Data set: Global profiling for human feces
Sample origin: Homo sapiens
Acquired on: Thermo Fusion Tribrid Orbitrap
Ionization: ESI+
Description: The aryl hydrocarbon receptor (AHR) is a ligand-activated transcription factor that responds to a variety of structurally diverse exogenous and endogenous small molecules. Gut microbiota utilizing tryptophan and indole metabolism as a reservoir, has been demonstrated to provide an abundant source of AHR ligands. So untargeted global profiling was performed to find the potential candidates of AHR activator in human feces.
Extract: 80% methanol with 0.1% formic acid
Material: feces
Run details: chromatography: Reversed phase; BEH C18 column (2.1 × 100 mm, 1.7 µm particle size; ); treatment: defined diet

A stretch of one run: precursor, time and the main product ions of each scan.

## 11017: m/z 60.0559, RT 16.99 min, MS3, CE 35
50.9931/85%
51.5945/86%
53.5452/100%
53.9249/82%
55.9763/83%
57.5219/91%

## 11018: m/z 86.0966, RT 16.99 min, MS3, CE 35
83.4906/51%
86.0972/100%

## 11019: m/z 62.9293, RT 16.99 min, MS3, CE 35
50.0567/39%
50.9609/43%
51.0587/39%
52.0374/38%
52.1080/43%
52.9294/44%
53.6880/51%
53.9592/49%
54.6376/37%
58.4964/45%
59.0074/52%
59.2974/53%
61.2794/40%
62.9293/100%

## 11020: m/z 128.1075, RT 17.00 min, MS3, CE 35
57.4228/88%
80.2962/80%
109.7978/100%

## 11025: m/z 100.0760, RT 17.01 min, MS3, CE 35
51.5371/28%
56.0498/47%
76.6964/22%
83.8631/29%
88.2500/25%
100.0762/100%

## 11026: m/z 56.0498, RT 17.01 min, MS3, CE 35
56.0498/100%

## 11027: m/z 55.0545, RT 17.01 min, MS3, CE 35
50.3735/76%
50.8149/84%
51.4031/74%
51.6746/72%
51.8820/68%
51.8930/100%
52.8683/84%
53.1759/75%

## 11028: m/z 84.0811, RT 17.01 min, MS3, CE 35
51.2904/78%
53.6322/100%
55.5588/87%
65.5056/76%
66.6404/94%
66.6480/95%
67.9510/78%
68.0314/80%
68.3968/85%
70.2461/78%
70.8721/84%
72.3339/90%
75.0720/87%
79.6156/77%

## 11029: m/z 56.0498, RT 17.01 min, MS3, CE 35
51.4776/100%
53.1386/87%

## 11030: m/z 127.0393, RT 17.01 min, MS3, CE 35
52.9328/25%
67.3799/26%
86.7962/26%
119.0388/29%
127.0394/100%

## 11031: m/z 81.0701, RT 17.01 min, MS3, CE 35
52.4600/96%
54.5329/86%
54.9155/87%
58.7239/80%
64.1894/84%
67.3189/93%
67.7065/84%
70.2212/88%
71.3900/78%
72.4903/80%
74.9553/85%
76.2741/75%
77.8582/100%
77.8961/74%

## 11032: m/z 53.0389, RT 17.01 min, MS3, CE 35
50.4001/100%
50.5351/94%
51.5276/80%

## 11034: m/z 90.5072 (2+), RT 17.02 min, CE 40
57.0577/11%
57.9351/100%
72.0809/70%
97.0100/41%
108.5183/19%
115.9644/86%
116.9723/58%
133.9747/29%
178.2764/20%

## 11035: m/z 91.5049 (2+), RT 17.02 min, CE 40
59.9306/100%
64.3222/32%
67.3270/29%
74.5476/29%
79.5777/29%
79.9964/30%
81.2368/31%
89.0024/31%
111.7236/30%
117.9049/38%
117.9600/81%
127.9170/33%
139.8793/34%
178.2861/66%

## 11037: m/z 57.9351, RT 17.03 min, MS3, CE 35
50.0587/78%
51.3481/100%
51.6347/80%
52.5421/94%
54.6288/85%
55.4036/91%

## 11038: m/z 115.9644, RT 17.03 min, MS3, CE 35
63.9026/60%
64.3793/73%
74.9377/100%

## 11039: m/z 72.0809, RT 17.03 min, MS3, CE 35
50.9770/87%
51.0058/75%
53.8122/89%
58.8889/85%
60.5445/85%
61.8547/75%
62.0329/88%
62.8020/73%
62.9816/92%
63.5197/71%
63.7326/75%
63.8625/79%
65.3917/80%
69.3839/100%

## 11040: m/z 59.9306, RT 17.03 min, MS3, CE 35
51.0713/100%
51.1123/63%
53.5350/70%
54.7694/81%
56.6442/73%

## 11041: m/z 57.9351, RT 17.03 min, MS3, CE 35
50.4851/42%
54.9014/50%
57.9350/100%

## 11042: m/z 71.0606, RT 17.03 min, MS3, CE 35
56.0372/48%
71.0609/100%

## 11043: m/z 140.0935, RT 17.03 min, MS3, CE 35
62.4764/100%
96.3473/92%

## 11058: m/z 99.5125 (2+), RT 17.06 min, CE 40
52.1617/61%
52.4883/53%
55.0546/58%
56.0500/71%
63.9398/49%
77.4908/57%
80.5967/60%
126.8123/56%
178.2836/100%

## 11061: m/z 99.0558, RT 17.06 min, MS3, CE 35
58.2293/84%
59.0440/78%
61.4914/67%
62.1899/65%
70.0126/67%
72.3118/82%
74.8035/90%
76.7413/79%
82.8525/100%
83.9068/88%
84.1441/77%
88.1199/83%
92.5745/87%
97.4278/96%

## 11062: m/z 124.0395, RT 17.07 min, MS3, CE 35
78.0342/23%
80.0498/40%
83.0603/12%
96.0438/12%
113.3397/9%
124.0392/100%

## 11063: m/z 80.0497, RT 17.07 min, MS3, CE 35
53.0390/15%
76.4308/5%
80.0497/100%

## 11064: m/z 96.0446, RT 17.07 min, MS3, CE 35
78.0343/34%
96.0446/100%

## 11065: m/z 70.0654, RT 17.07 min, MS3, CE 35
70.0653/100%
70.3902/8%

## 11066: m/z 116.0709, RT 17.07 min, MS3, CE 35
96.9468/100%

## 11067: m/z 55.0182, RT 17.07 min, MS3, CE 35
50.7392/100%

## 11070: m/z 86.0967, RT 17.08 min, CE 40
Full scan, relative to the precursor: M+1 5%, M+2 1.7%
69.0699/11%
86.0967/100%

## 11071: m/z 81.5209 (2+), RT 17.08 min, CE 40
53.0389/19%
56.9650/100%
57.6569/12%
58.5050/39%
61.4298/11%
63.5093/12%
67.5103/13%
70.0127/12%
71.3480/12%
79.0543/25%
127.1942/13%

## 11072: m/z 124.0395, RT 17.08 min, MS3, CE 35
78.0344/25%
80.0499/41%
83.9356/13%
96.0452/13%
124.0393/100%

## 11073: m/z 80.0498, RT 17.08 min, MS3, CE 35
53.0390/20%
58.3562/6%
80.0497/100%

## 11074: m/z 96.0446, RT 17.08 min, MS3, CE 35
57.2232/8%
68.0496/10%
78.0339/19%
96.0448/100%

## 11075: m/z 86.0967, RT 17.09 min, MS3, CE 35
51.3161/70%
52.9940/65%
53.3594/77%
54.2822/100%
57.5240/83%
61.7531/61%
67.6012/63%
69.8566/76%
70.9273/70%
71.9334/74%
74.7087/87%
77.6103/63%
79.0383/74%
86.0970/86%

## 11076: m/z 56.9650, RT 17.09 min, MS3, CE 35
51.5393/74%
54.7658/60%
56.9656/100%

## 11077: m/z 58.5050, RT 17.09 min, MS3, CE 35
50.6433/93%
53.2501/87%
53.4973/76%
53.5537/100%
53.5955/74%
53.7376/89%
56.6988/81%

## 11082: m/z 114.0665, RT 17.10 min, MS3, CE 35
56.7291/96%
57.8930/100%

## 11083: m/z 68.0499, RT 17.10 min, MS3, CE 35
51.5086/74%
51.6090/88%
51.7756/70%
51.8354/77%
52.6011/74%
52.7454/86%
54.8006/82%
55.3902/84%
55.7830/86%
56.1827/73%
57.6328/75%
61.3054/88%
62.9567/100%
63.2723/82%

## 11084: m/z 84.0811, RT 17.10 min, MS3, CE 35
55.0544/11%
56.0496/50%
68.6419/5%
82.0657/6%
84.0810/100%

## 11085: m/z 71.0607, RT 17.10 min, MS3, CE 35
52.4211/35%
55.5230/32%
56.0374/57%
71.0609/100%

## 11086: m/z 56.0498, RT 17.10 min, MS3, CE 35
50.8787/77%
52.3342/76%
52.9710/71%
53.3131/71%
54.2100/68%
54.4559/68%
54.5392/100%

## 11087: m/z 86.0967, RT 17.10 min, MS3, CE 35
57.3144/79%
58.3964/100%
59.2462/87%
59.4194/79%
59.7099/78%
60.1393/96%
61.5710/79%
62.3155/81%
65.0769/88%
66.8608/85%
68.5104/78%
68.8132/85%
71.2843/93%
79.1604/81%

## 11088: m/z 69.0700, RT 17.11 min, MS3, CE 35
51.6063/100%
52.4841/70%
56.5400/73%
58.3942/77%
62.6206/74%
62.9385/84%
64.0469/88%
64.1627/78%
64.4207/71%
66.9330/79%
67.3916/78%

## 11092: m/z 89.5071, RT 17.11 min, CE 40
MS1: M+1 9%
55.9350/38%
65.9928/38%
71.9404/49%
72.0810/58%
72.9374/100%

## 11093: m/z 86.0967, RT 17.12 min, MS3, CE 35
60.4753/29%
86.0969/100%

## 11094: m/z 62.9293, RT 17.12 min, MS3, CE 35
51.6219/41%
52.1308/36%
52.9195/36%
55.7337/40%
56.4143/40%
56.4736/46%
56.7161/40%
57.0561/48%
58.5200/42%
58.5553/49%
58.7663/42%
62.9294/100%

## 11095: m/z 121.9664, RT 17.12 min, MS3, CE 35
62.9290/100%
63.1356/67%
81.4747/70%

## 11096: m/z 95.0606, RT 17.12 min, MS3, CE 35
58.8677/15%
68.0495/26%
95.0608/100%

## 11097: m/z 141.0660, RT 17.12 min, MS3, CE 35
57.7354/74%
78.1785/76%
80.7162/89%
95.0610/100%

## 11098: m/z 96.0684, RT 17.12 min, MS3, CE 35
68.0497/100%
68.9951/44%
94.3097/48%

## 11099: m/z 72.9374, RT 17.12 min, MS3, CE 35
66.9309/100%

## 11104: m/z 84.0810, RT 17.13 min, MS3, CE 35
77.8954/100%

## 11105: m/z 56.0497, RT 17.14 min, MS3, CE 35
51.2064/84%
51.6188/93%
51.7979/76%
52.1659/98%
52.9905/87%
53.0396/80%
54.2608/100%

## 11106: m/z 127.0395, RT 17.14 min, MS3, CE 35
51.4911/27%
96.1205/28%
127.0392/100%

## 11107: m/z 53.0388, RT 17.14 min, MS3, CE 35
50.2971/100%
50.6020/90%

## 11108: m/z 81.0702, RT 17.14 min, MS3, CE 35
50.1712/86%
52.2572/87%
52.8207/86%
53.8837/85%
57.9894/88%
60.0764/85%
62.2101/83%
62.6386/81%
65.3792/82%
65.4779/81%
68.8040/90%
72.9826/100%
76.0082/100%
77.7301/80%

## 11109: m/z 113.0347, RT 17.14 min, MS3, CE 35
51.0286/100%

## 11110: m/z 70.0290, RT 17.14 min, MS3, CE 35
54.4698/68%
70.0300/100%

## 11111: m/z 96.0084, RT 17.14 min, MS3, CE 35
51.8456/89%
84.0282/100%
